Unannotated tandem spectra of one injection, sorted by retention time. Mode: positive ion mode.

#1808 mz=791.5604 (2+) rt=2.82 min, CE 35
peak_mz: 133.086 173.455 173.465 177.112 184.073 199.125 221.138 229.651 243.151 251.665 265.164 309.191 341.342 342.346 353.218 385.368 791.566 1048.645
norm. int.: 100 22 15 47 7 12 25 7 9 8 10 7 18 7 10 11 29 7

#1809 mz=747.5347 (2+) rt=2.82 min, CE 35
peak_mz: 133.086 147.351 147.361 173.455 173.465 175.097 177.112 199.125 221.138 229.652 341.342 353.217 385.368 397.243 516.340 747.541 1093.686 1300.936
norm. int.: 100 10 13 18 15 8 52 9 14 9 9 7 9 10 9 32 8 9

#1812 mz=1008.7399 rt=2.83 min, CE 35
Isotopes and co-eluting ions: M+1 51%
peak_mz: 117.091 133.086 177.112 206.844 221.139 225.932 286.018 293.211 313.311 314.314 329.225 398.178 436.103 601.285 679.341 832.712 902.512 992.718
norm. int.: 16 100 33 14 16 14 14 13 22 15 15 15 15 13 15 16 15 19

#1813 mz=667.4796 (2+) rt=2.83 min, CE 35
peak_mz: 131.070 133.086 161.117 173.460 177.112 199.126 221.138 243.151 283.175 309.191 313.310 337.273 444.318 551.907 587.467 960.586 1008.743 1072.397
norm. int.: 8 100 7 52 48 13 23 12 7 7 12 8 7 8 12 7 9 7

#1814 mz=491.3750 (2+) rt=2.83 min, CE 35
peak_mz: 102.067 133.086 134.089 173.456 173.466 177.112 199.125 221.138 313.310 357.336 362.223 459.280 503.307 547.332 591.359 608.384 652.414 679.415
norm. int.: 9 100 8 36 13 59 18 35 8 9 29 9 17 15 15 7 10 9

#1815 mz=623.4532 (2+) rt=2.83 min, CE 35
peak_mz: 117.091 133.086 134.089 147.336 147.356 147.366 173.458 175.096 177.112 221.139 313.310 615.440 724.443 785.495 873.549 892.886 948.692 1097.788
norm. int.: 14 100 14 9 20 11 46 11 59 19 11 12 8 14 8 8 9 11

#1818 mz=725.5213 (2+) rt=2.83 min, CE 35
peak_mz: 133.086 173.462 177.112 199.125 221.138 309.191 341.342 353.217 588.964 717.009 717.509 725.519 784.497 960.591 1092.677 1125.818 1169.849 1212.870
norm. int.: 100 68 46 10 29 7 17 11 8 9 8 14 7 10 8 11 9 9

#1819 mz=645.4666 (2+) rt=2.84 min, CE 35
peak_mz: 117.091 133.086 134.089 173.454 173.463 175.097 177.112 221.138 221.640 283.175 313.311 353.217 460.283 611.470 629.472 637.455 637.953 829.517
norm. int.: 14 100 9 12 46 9 50 24 8 10 15 12 9 8 9 8 8 9

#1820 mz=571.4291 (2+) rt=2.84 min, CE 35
peak_mz: 117.091 133.086 170.117 173.462 177.112 193.217 199.125 221.138 231.548 244.155 267.137 339.290 428.261 428.763 500.530 508.399 554.434 979.151
norm. int.: 10 100 15 80 47 9 9 21 8 8 9 9 13 10 10 51 23 10

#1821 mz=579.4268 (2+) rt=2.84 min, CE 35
peak_mz: 133.086 147.338 147.349 147.359 147.368 147.378 173.462 175.096 177.112 199.125 221.139 309.192 357.336 561.608 620.144 679.412 679.503 750.451
norm. int.: 100 10 12 26 11 13 53 11 53 21 19 16 15 10 10 12 10 9

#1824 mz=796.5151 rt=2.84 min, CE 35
peak_mz: 87.044 89.060 95.085 121.064 126.919 133.086 145.042 157.817 200.154 217.160 223.229 227.201 233.974 239.830 440.786 457.050 607.329 774.545
norm. int.: 62 100 44 62 45 70 47 48 60 57 54 96 60 65 62 69 75 65

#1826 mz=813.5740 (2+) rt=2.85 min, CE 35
peak_mz: 173.453 173.463 177.112 199.125 221.138 251.664 309.190 341.342 353.217 385.368 813.568 1136.697 1180.724 1256.902 1257.907 1301.926 1345.958 1389.986
norm. int.: 26 74 100 19 44 12 21 33 12 21 33 15 13 17 18 13 22 14

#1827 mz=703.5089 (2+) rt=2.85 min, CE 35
peak_mz: 133.086 147.354 173.460 177.112 184.073 199.125 221.138 243.152 265.165 283.176 309.190 341.342 353.217 385.370 695.495 828.517 916.569 960.594
norm. int.: 100 13 33 52 39 16 25 10 11 9 9 15 10 13 10 10 9 9

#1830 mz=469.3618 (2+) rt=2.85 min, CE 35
peak_mz: 102.067 117.091 133.086 134.089 173.459 177.112 199.125 221.138 239.149 283.175 284.178 340.209 340.711 452.366 459.281 503.306 547.332 591.358
norm. int.: 9 8 100 8 36 49 22 20 8 23 15 23 13 13 19 18 12 11

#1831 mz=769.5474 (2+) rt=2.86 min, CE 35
peak_mz: 133.086 147.360 173.460 175.096 177.112 199.125 221.138 229.652 309.192 341.341 385.368 761.537 769.545 916.568 1004.617 1092.672 1212.880 1301.924
norm. int.: 100 12 31 9 63 18 34 12 9 28 12 12 25 13 12 10 11 10

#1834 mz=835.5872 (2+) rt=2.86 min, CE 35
peak_mz: 173.454 173.463 177.112 184.073 199.125 221.138 227.128 265.165 293.212 309.192 341.342 385.369 521.346 585.448 783.577 818.604 828.074 1435.007
norm. int.: 30 65 67 100 11 30 12 12 17 11 14 13 15 12 39 24 14 11

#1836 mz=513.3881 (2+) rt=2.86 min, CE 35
peak_mz: 117.091 133.086 134.089 173.460 177.112 199.125 221.138 283.175 309.191 313.310 327.202 328.205 384.236 496.395 547.333 591.360 608.384 635.385
norm. int.: 9 100 8 49 50 12 31 8 8 9 15 18 10 10 10 11 8 10

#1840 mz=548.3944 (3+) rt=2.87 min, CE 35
peak_mz: 173.460 177.112 199.125 221.138 243.152 325.266 341.342 513.380 548.393 608.382 652.410 679.410 860.665 1121.614 1205.901 1274.411 1305.430 1478.719
norm. int.: 100 70 17 29 12 16 17 13 59 16 12 12 13 11 13 13 12 13

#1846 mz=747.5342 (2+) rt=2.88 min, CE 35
peak_mz: 131.070 133.086 134.089 173.453 173.463 177.112 199.126 207.639 221.138 297.315 327.201 341.342 385.369 747.545 872.545 960.598 1168.853 1213.871
norm. int.: 8 100 9 15 52 49 11 8 22 7 6 15 11 15 6 7 10 8

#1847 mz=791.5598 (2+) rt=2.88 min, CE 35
peak_mz: 133.086 134.089 173.455 173.464 177.112 183.933 221.138 324.663 341.342 364.248 367.436 385.369 446.383 682.188 709.940 791.563 825.763 1478.570
norm. int.: 100 12 31 34 45 8 21 9 12 8 9 8 8 8 9 16 10 9

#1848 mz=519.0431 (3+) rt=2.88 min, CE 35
peak_mz: 133.086 134.089 173.454 173.463 177.112 199.125 221.139 241.263 265.164 319.346 341.343 353.217 362.222 378.617 378.940 503.307 692.947 758.901
norm. int.: 100 8 12 41 45 7 26 6 8 7 6 7 7 6 6 15 8 7

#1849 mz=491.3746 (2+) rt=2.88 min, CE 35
peak_mz: 102.068 124.081 133.086 155.099 173.457 173.466 177.112 199.125 221.138 313.309 362.223 459.279 503.309 547.332 591.358 608.386 635.386 652.411
norm. int.: 11 8 100 10 35 10 66 26 30 10 30 11 13 11 10 8 10 8

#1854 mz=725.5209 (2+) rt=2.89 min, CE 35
peak_mz: 131.070 133.086 134.089 173.453 173.463 175.096 177.112 199.125 221.138 229.653 283.175 341.342 378.308 385.368 717.511 718.011 1125.827 1213.884
norm. int.: 9 100 11 12 45 12 56 9 28 7 8 12 7 8 10 10 10 13

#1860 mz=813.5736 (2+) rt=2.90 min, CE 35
peak_mz: 173.454 173.463 177.112 199.125 221.139 229.651 309.191 341.341 353.217 783.549 805.562 813.564 1004.617 1092.670 1292.337 1345.950 1389.988 1480.813
norm. int.: 37 100 67 23 41 14 20 27 19 14 20 41 16 15 15 17 14 16

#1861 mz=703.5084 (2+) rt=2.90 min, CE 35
peak_mz: 131.070 133.086 134.089 173.459 177.112 184.073 199.126 221.138 265.164 283.176 309.190 341.341 372.072 385.368 568.853 684.907 694.996 1174.287
norm. int.: 9 100 8 83 49 30 14 21 9 9 10 10 9 10 13 9 9 10

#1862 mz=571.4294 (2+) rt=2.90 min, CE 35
peak_mz: 117.091 133.086 170.118 173.460 177.112 199.125 221.138 244.154 339.290 371.228 372.232 428.261 508.400 509.403 554.436 591.358 904.692 948.718
norm. int.: 8 95 34 75 48 13 17 12 22 11 11 10 100 18 23 8 10 11

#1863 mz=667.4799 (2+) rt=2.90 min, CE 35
peak_mz: 133.086 147.342 147.351 147.361 147.371 173.455 173.464 177.112 199.125 221.138 313.311 397.244 587.468 604.467 784.493 872.542 960.596 1053.776
norm. int.: 100 9 14 19 9 11 35 34 9 25 13 14 27 11 11 10 11 11

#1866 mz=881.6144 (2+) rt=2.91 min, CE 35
peak_mz: 145.824 173.457 198.520 267.324 282.573 292.391 329.397 398.837 452.230 470.338 492.807 518.387 655.737 657.855 881.616 1015.549 1165.974
norm. int.: 1 22 2 2 2 1 2 2 2 2 2 2 2 2 100 2 2

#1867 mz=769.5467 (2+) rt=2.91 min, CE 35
peak_mz: 133.086 157.618 173.454 173.464 177.112 221.138 297.316 316.615 323.988 341.342 355.910 431.705 438.887 599.664 631.885 701.989 769.550 844.383
norm. int.: 100 6 17 34 41 18 6 6 6 8 6 6 8 6 7 7 8 7

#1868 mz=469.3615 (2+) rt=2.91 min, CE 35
peak_mz: 117.091 133.086 155.099 173.455 173.465 177.112 199.125 221.138 283.175 284.179 313.310 340.210 340.712 452.367 459.280 503.308 547.332 591.359
norm. int.: 9 100 12 22 20 68 22 28 31 32 10 28 15 19 13 17 14 11

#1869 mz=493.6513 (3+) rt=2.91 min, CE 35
peak_mz: 133.086 147.340 147.350 147.360 147.370 147.379 173.461 177.112 221.139 237.714 261.490 276.689 283.264 358.509 423.601 881.204 887.934 1018.169
norm. int.: 87 18 26 45 16 14 100 35 20 14 13 13 24 14 13 21 15 17

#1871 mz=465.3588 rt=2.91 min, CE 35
peak_mz: 70.065 88.920 109.101 124.867 173.802 459.310 465.358
norm. int.: 37 33 34 35 36 37 100

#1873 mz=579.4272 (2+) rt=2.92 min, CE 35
peak_mz: 117.091 124.081 133.086 173.456 173.465 175.097 177.112 199.125 221.138 265.164 313.310 357.337 591.356 635.386 696.438 784.490 920.688 921.697
norm. int.: 10 9 100 49 28 8 51 15 34 9 9 7 8 8 8 12 10 7

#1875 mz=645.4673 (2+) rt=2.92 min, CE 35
peak_mz: 117.091 133.086 134.089 147.352 147.363 161.117 173.461 177.112 199.125 221.138 221.640 309.191 313.311 314.313 460.287 637.453 829.529 1097.802
norm. int.: 8 100 14 15 15 7 42 42 11 23 10 10 13 8 9 22 9 8

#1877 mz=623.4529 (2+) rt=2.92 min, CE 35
peak_mz: 117.091 133.086 173.459 177.112 199.125 221.138 229.651 265.164 309.190 313.310 357.336 463.155 642.001 674.517 711.973 767.464 929.990 994.142
norm. int.: 9 64 100 29 9 20 9 7 7 9 10 7 7 7 7 9 7 8

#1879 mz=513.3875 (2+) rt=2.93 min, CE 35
peak_mz: 133.086 155.099 173.454 173.464 177.112 199.125 201.091 221.138 309.190 313.310 327.202 328.204 353.217 398.146 496.394 556.496 635.382 1020.628
norm. int.: 100 16 39 60 42 11 9 26 10 11 37 17 13 9 14 9 10 10

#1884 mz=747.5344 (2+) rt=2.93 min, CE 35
peak_mz: 131.070 133.086 173.454 173.464 177.112 199.125 221.138 229.652 243.152 265.165 309.191 341.342 353.217 385.369 739.522 747.536 1212.872 1213.880
norm. int.: 12 100 15 20 53 19 37 11 11 11 11 20 11 11 13 13 9 9

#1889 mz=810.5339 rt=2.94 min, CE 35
peak_mz: 95.086 97.101 107.085 109.101 133.101 135.117 184.074 227.128 251.971 255.142 277.217 278.087 372.670 511.678 523.365 587.468 757.559 810.535
norm. int.: 34 28 31 44 25 26 50 74 36 33 39 43 34 44 40 46 56 100

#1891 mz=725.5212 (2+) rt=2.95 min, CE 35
peak_mz: 131.070 133.086 173.461 177.112 199.125 221.138 229.651 243.151 265.165 309.191 341.342 385.368 717.509 725.521 1124.823 1125.824 1168.845 1213.880
norm. int.: 10 100 62 56 15 33 13 13 13 17 20 12 11 13 10 13 15 10

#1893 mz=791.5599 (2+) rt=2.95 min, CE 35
peak_mz: 133.086 134.089 161.117 173.457 173.466 177.112 184.073 199.125 221.138 224.851 309.192 341.342 353.217 385.369 1168.854 1344.961 1345.955 1389.988
norm. int.: 100 8 7 61 18 42 15 12 28 6 10 17 7 7 9 8 10 8

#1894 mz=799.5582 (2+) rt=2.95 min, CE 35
peak_mz: 133.086 147.343 147.352 147.361 173.460 177.112 221.138 265.164 283.176 309.191 313.310 353.218 599.227 791.543 799.563 1229.878 1361.956 1404.976
norm. int.: 100 11 16 18 54 50 19 13 14 12 18 10 10 12 51 15 13 10

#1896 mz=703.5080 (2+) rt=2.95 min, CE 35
peak_mz: 133.086 143.377 173.461 177.112 191.138 203.281 205.571 221.138 243.151 312.011 320.646 342.345 374.622 549.443 632.894 694.997 930.759 1162.794
norm. int.: 100 7 79 37 7 8 8 24 10 9 8 10 7 8 9 15 9 10

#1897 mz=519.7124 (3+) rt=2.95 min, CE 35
peak_mz: 133.086 154.830 173.459 177.039 177.112 188.985 202.773 206.732 221.138 237.544 245.218 265.164 347.018 358.879 415.255 495.898 503.308 840.928
norm. int.: 78 11 100 9 36 10 11 9 15 9 10 15 9 12 11 10 19 11

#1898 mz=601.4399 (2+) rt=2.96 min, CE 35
peak_mz: 133.086 134.089 148.518 152.364 173.459 177.112 178.115 183.724 192.234 220.603 398.749 412.061 423.261 653.310 768.310 913.517 924.463 1037.561
norm. int.: 62 9 8 9 100 40 9 8 8 9 11 10 10 11 12 11 11 10

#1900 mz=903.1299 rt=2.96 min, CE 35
peak_mz: 95.085 126.843 133.086 138.989 157.979 177.112 183.811 260.781 276.327 476.006 512.983 637.865 642.854 664.219 675.903 703.673 714.089 810.228
norm. int.: 41 36 100 49 42 64 41 46 57 48 56 47 57 50 46 50 50 52

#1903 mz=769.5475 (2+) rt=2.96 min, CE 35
peak_mz: 133.086 173.453 173.462 177.112 199.125 221.138 243.151 265.164 309.192 341.342 353.218 385.369 397.243 761.031 769.547 916.568 960.593 1301.933
norm. int.: 100 12 64 56 12 36 9 9 12 25 15 12 15 14 24 10 9 10

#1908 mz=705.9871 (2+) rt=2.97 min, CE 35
peak_mz: 133.086 173.457 173.467 177.113 643.458 646.501 833.471 877.496 921.523 965.553 997.699 1009.578 1041.730 1054.612 1085.761 1129.780 1173.804 1218.833
norm. int.: 30 100 23 12 13 26 12 22 18 21 13 12 13 12 12 23 26 16

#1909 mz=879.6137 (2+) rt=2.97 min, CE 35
peak_mz: 173.454 173.464 260.211 350.561 376.136 440.598 449.212 526.448 590.031 881.616 946.781 982.760 1309.388
norm. int.: 10 22 2 2 2 2 2 2 2 100 2 3 3

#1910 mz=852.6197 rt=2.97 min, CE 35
peak_mz: 91.054 95.086 99.080 109.101 121.101 128.023 137.946 146.077 148.955 177.129 184.074 227.128 308.947 357.918 360.254 706.404 771.582 807.674
norm. int.: 41 51 39 76 46 47 57 61 47 57 68 100 74 77 81 70 79 78

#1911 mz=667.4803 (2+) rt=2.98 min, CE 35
peak_mz: 133.086 173.456 173.466 177.112 199.125 221.138 309.190 313.310 327.203 353.218 357.338 587.466 604.465 614.491 659.467 1009.742 1053.775 1096.796
norm. int.: 100 43 16 54 10 38 9 14 10 8 9 14 11 11 15 9 8 10

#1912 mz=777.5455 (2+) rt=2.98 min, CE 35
peak_mz: 131.070 133.086 147.349 147.358 173.460 175.097 177.112 199.125 221.138 265.165 283.176 313.311 353.217 357.336 769.537 1140.812 1317.929 1375.113
norm. int.: 11 100 9 17 43 12 59 22 29 11 12 13 11 10 11 9 7 7

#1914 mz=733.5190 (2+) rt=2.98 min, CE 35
peak_mz: 133.086 164.139 173.458 177.112 180.545 199.126 206.166 221.139 234.020 240.082 262.164 285.880 341.715 369.801 380.021 1086.276 1129.788 1129.938
norm. int.: 30 8 100 16 8 9 10 21 9 9 9 10 9 11 12 12 12 11

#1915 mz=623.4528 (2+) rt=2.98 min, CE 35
peak_mz: 133.086 135.513 137.247 173.459 177.112 217.468 221.139 224.889 243.085 264.457 268.103 448.650 490.047 604.588 625.773 824.684 943.948 1240.307
norm. int.: 23 6 6 100 13 9 9 9 12 8 8 9 10 11 10 10 11 11

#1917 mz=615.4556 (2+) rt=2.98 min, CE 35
peak_mz: 117.091 133.086 134.089 173.454 173.463 177.112 221.138 221.640 293.605 439.342 481.805 581.401 599.463 607.942 617.441 617.511 884.769 950.722
norm. int.: 12 100 21 18 50 52 22 14 10 16 10 10 16 10 84 25 11 13

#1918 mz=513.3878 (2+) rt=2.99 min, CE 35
peak_mz: 104.644 104.759 108.398 128.501 133.086 140.915 144.030 148.914 153.466 155.110 173.460 177.112 205.290 221.138 327.202 328.205 384.237 496.394
norm. int.: 4 4 4 7 74 7 6 6 6 6 100 29 8 25 14 17 20 14

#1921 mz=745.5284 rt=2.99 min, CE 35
peak_mz: 89.060 110.972 111.049 115.136 133.086 159.004 230.269 296.862 358.366
norm. int.: 100 42 39 41 89 55 56 56 68

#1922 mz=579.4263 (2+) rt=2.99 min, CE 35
peak_mz: 117.091 133.086 173.459 173.467 177.112 199.125 221.139 229.651 313.311 353.218 571.415 591.358 635.384 679.412 696.440 784.487 828.519 920.681
norm. int.: 14 100 65 9 50 19 13 10 17 12 9 9 9 10 8 11 9 8

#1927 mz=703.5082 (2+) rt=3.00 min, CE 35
peak_mz: 131.070 133.086 134.089 149.269 153.502 154.400 173.461 175.095 177.112 184.955 188.238 199.125 221.139 355.234 422.868 940.305 1081.800 1355.165
norm. int.: 8 100 7 6 6 5 78 6 37 5 5 12 21 6 7 6 10 7

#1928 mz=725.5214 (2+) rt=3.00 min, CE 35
peak_mz: 133.086 173.458 175.097 177.112 221.138 294.304 341.343 414.275 512.274 610.142 621.031 625.090 717.513 725.518 786.432 1135.609 1212.877 1258.889
norm. int.: 100 95 10 44 33 10 15 10 9 9 9 10 9 11 10 9 10 12

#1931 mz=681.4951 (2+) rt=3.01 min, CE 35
peak_mz: 131.775 133.086 134.089 140.559 163.574 173.461 177.112 178.116 188.069 199.788 220.273 221.139 232.244 478.897 502.090 647.493 1126.833 1291.285
norm. int.: 5 32 5 5 5 100 18 6 5 5 5 13 6 6 6 6 8 5

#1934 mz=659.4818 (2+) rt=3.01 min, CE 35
peak_mz: 117.091 133.086 138.029 161.434 173.458 175.097 177.112 183.341 189.480 199.126 221.139 285.212 299.316 376.407 385.369 490.258 622.478 653.981
norm. int.: 9 99 7 7 100 7 46 7 7 7 23 7 8 8 9 8 8 8

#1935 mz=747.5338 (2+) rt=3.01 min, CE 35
peak_mz: 133.086 173.456 173.465 175.469 177.112 198.147 221.138 229.692 236.525 241.035 246.658 396.934 729.419 810.439 952.728 1062.719 1074.033 1171.580
norm. int.: 33 100 47 11 15 11 18 12 11 11 10 14 15 14 16 13 15 12

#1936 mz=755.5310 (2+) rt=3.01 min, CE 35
peak_mz: 133.086 167.915 173.453 173.463 177.112 194.306 235.484 396.496 415.276 442.472 462.316 628.727 871.737 1176.819 1179.589 1210.425
norm. int.: 25 8 23 100 10 8 9 9 11 9 9 9 9 9 10 10

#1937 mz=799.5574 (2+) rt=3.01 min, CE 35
peak_mz: 133.086 173.459 177.112 179.823 181.629 221.137 253.700 263.180 265.644 330.180 346.990 351.564 464.682 495.536 845.998 918.884 1456.606 1475.904
norm. int.: 24 100 10 7 8 9 10 9 8 8 8 9 8 9 10 10 10 9

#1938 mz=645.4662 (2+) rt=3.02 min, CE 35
peak_mz: 133.086 147.333 147.342 147.353 147.362 147.371 147.382 148.527 154.800 173.460 177.112 199.125 260.216 417.137 513.673 971.531 1105.117 1142.821
norm. int.: 37 12 15 20 35 16 14 11 11 100 23 16 14 14 16 14 13 14

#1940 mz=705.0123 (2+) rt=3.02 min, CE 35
peak_mz: 133.086 162.824 173.459 184.074 259.525 337.274 394.430 545.774 637.153 646.500 688.506 706.515 707.493 745.949 784.690 834.475 1058.691 1262.863
norm. int.: 11 5 34 5 6 7 5 6 5 8 5 63 100 5 5 6 6 7

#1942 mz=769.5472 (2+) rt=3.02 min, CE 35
peak_mz: 133.086 173.462 177.112 199.125 221.138 243.151 265.165 309.191 341.342 353.217 385.368 397.243 761.531 769.551 1004.623 1048.643 1181.727 1301.923
norm. int.: 100 43 46 17 29 13 8 11 17 11 16 8 9 21 9 8 9 11

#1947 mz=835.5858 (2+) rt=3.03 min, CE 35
peak_mz: 173.454 173.464 177.112 184.073 207.639 227.127 277.217 297.315 462.166 489.357 491.371 505.356 507.368 521.347 613.480 763.760 783.573 1179.458
norm. int.: 59 100 56 39 19 39 30 15 17 20 17 32 17 47 26 15 42 15

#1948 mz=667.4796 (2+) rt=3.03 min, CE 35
peak_mz: 131.070 133.086 173.458 173.467 177.112 199.125 221.139 309.191 313.310 353.218 357.337 587.467 604.467 614.487 784.491 960.596 1052.760 1212.574
norm. int.: 9 100 79 13 48 15 37 15 13 8 10 12 14 11 7 10 12 7

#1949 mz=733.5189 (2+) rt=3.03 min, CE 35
peak_mz: 133.086 173.456 173.465 177.112 178.116 199.627 221.138 229.652 265.164 313.310 353.218 357.336 397.244 451.083 639.575 961.594 1185.848 1248.582
norm. int.: 100 87 47 42 8 8 16 9 10 10 9 13 10 9 8 9 10 8

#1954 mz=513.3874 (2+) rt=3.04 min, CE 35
peak_mz: 133.086 134.089 173.461 177.112 178.115 221.138 283.177 291.184 327.202 328.205 353.219 384.236 384.738 496.391 547.332 591.356 696.438 929.343
norm. int.: 100 12 82 48 12 30 12 9 25 38 9 27 18 19 10 9 10 10

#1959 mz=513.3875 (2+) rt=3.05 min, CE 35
peak_mz: 133.086 173.455 173.464 177.112 221.139 283.176 327.201 328.205 329.206 389.784 472.342 473.543 479.338 479.374 564.364 591.358 702.971 797.705
norm. int.: 100 51 50 35 13 13 14 13 14 10 9 9 12 22 11 13 9 11

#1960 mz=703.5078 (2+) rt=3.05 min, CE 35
peak_mz: 133.086 173.453 173.463 177.112 199.125 221.138 265.165 309.192 341.342 353.217 695.499 784.494 828.512 872.544 916.565 1080.789 1081.802 1124.816
norm. int.: 100 20 58 63 20 38 14 11 20 17 12 11 12 13 15 10 10 11

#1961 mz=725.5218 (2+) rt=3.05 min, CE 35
peak_mz: 131.070 133.086 134.089 173.460 177.112 199.125 221.138 265.165 341.343 353.217 385.370 397.244 717.008 717.508 725.520 872.540 1004.620 1125.827
norm. int.: 8 100 7 45 56 17 22 7 13 10 9 11 9 7 13 10 7 8

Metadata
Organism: Homo sapiens
Instrument: Obitrap ID-X Tribrid
Time: 2-10 days (fresh, pre-placement)
Clinical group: deceased body donor
Decomposition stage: Fresh
Method: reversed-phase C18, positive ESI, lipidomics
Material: tibial bone
Title: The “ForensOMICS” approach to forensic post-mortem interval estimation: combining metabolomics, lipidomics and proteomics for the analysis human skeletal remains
